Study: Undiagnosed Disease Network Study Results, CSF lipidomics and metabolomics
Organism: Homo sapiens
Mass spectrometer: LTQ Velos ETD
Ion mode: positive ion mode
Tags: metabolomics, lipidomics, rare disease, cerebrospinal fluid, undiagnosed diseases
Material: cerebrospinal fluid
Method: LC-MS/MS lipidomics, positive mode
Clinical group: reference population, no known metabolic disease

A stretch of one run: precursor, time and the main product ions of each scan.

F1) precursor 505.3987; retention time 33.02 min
174.146:56 253.057:203 254.135:99 311.148:57 329.056:59 331.200:84 334.300:93 369.177:73 371.289:77 387.158:327 388.005:145 389.224:59 417.345:165 418.844:60 420.133:192 421.128:147 429.216:77 430.254:80 436.179:98 443.333:71 445.143:338 446.300:165 447.128:469 448.045:122 449.268:73 463.149:169 464.238:98 467.208:118 469.036:98 470.212:86 471.387:64 484.923:159 487.419:529 488.252:419 488.974:69 497.007:999

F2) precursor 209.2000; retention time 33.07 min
100.115:85 139.121:197 149.015:999 152.187:28 153.119:32 166.991:386 182.158:372 190.170:62 191.011:752

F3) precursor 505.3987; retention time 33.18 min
193.021:126 247.169:114 253.128:201 293.087:104 331.149:146 343.335:120 357.338:145 363.083:106 371.158:194 375.142:113 378.133:115 385.171:422 387.153:569 388.322:97 388.966:113 409.103:105 414.839:137 420.947:271 429.446:129 431.326:96 432.962:96 435.705:88 437.079:159 445.082:600 447.288:378 448.109:111 464.120:257 465.296:143 467.240:120 469.241:277 470.174:135 486.589:155 487.461:999 488.498:556 495.098:149 496.950:732

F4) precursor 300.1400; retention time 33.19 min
129.010:147 161.003:373 181.944:156 188.190:131 206.095:337 237.967:199 240.238:81 241.917:643 244.219:136 245.155:691 265.261:188 282.102:999

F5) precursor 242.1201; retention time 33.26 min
104.144:23 141.155:21 142.186:63 143.143:40 165.140:44 168.201:36 169.986:22 173.026:22 182.120:999 183.019:189 184.200:116 196.249:190 200.041:214 209.189:32 224.234:296

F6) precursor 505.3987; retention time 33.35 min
239.072:51 251.098:42 252.994:97 271.060:45 321.056:59 331.172:51 356.231:60 371.275:77 375.376:57 385.806:76 387.165:219 388.936:134 393.259:78 417.172:72 420.426:145 421.066:52 428.430:44 437.318:58 445.240:309 446.250:204 447.141:221 448.243:147 449.365:46 463.175:67 464.333:61 467.052:55 468.994:135 470.035:99 473.271:59 487.365:569 488.344:431 489.324:87 490.377:62 496.141:98 497.102:999 498.045:54

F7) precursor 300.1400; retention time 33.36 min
123.075:41 142.127:54 171.065:203 177.188:63 196.234:149 232.181:46 240.236:51 242.197:99 245.125:999 252.876:111 258.054:173 265.207:194 282.080:385 283.160:321

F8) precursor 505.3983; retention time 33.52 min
174.193:70 193.124:80 228.118:72 247.179:67 253.168:87 268.209:89 271.164:83 281.061:106 332.304:79 360.189:78 362.262:75 372.284:119 375.200:79 387.088:370 388.018:194 388.884:141 390.301:73 406.291:175 407.460:87 417.129:87 420.982:142 434.216:82 437.217:75 444.426:68 445.297:374 446.242:294 447.229:347 448.030:220 452.765:149 463.167:142 469.285:119 487.505:999 488.356:334 489.966:73 494.403:111 497.071:650

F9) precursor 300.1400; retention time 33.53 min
210.176:287 223.185:55 240.169:262 241.275:48 245.229:610 256.107:72 257.841:111 259.053:145 265.178:129 282.161:999 283.193:588 285.876:207

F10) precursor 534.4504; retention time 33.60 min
186.065:244 219.196:29 308.224:39 312.296:37 345.201:44 359.221:39 364.308:29 366.373:39 373.821:30 377.117:81 415.247:75 416.304:157 417.330:160 418.149:82 419.282:77 439.365:32 447.677:32 449.331:94 450.986:46 452.815:72 461.464:43 467.270:31 474.064:152 475.242:127 476.202:165 477.085:181 492.356:40 493.143:45 496.375:50 498.066:61 499.153:31 505.121:29 516.448:285 517.423:351 525.924:73 534.457:999

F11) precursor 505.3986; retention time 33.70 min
133.166:113 174.140:140 195.105:82 253.154:148 269.178:104 346.767:89 372.999:130 384.870:251 386.952:273 389.168:221 406.291:164 409.066:136 411.375:122 415.183:162 417.494:104 420.871:99 428.200:86 429.066:143 437.756:132 439.274:87 445.253:666 446.288:232 447.198:439 448.114:310 462.412:164 463.292:187 464.216:85 465.172:120 469.268:230 469.911:97 486.775:337 487.446:786 488.301:482 489.196:306 497.108:999 497.806:86

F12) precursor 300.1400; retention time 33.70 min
111.144:226 142.125:145 188.980:257 215.079:141 218.245:437 232.268:322 240.032:650 245.109:484 258.915:469 262.057:439 282.222:999 283.161:623

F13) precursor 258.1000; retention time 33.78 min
90.103:71 99.098:29 103.103:36 106.099:76 129.087:28 137.137:68 139.166:38 146.093:35 159.172:54 173.224:51 186.100:111 186.976:37 198.043:347 199.011:84 200.030:155 201.134:86 212.079:43 212.962:56 216.119:101 217.051:25 219.902:28 222.242:81 223.145:30 228.224:101 230.147:72 239.193:33 240.245:999 241.159:494 241.868:30 243.163:50

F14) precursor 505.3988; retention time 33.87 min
133.094:82 193.140:68 211.206:79 221.262:142 242.218:75 252.984:229 269.002:201 339.204:90 343.281:73 355.178:81 360.294:67 371.096:182 372.034:88 385.219:227 386.273:107 387.031:300 388.146:252 388.867:113 409.174:108 417.240:155 424.116:125 430.296:71 444.946:448 445.934:315 446.996:617 447.659:110 463.291:169 469.103:150 470.290:121 472.094:71 487.384:999 488.296:466 489.264:79 491.927:76 496.703:543 497.403:230

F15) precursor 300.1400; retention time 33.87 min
109.077:233 185.071:271 197.160:735 243.117:654 245.115:318 254.092:110 268.295:737 282.314:999
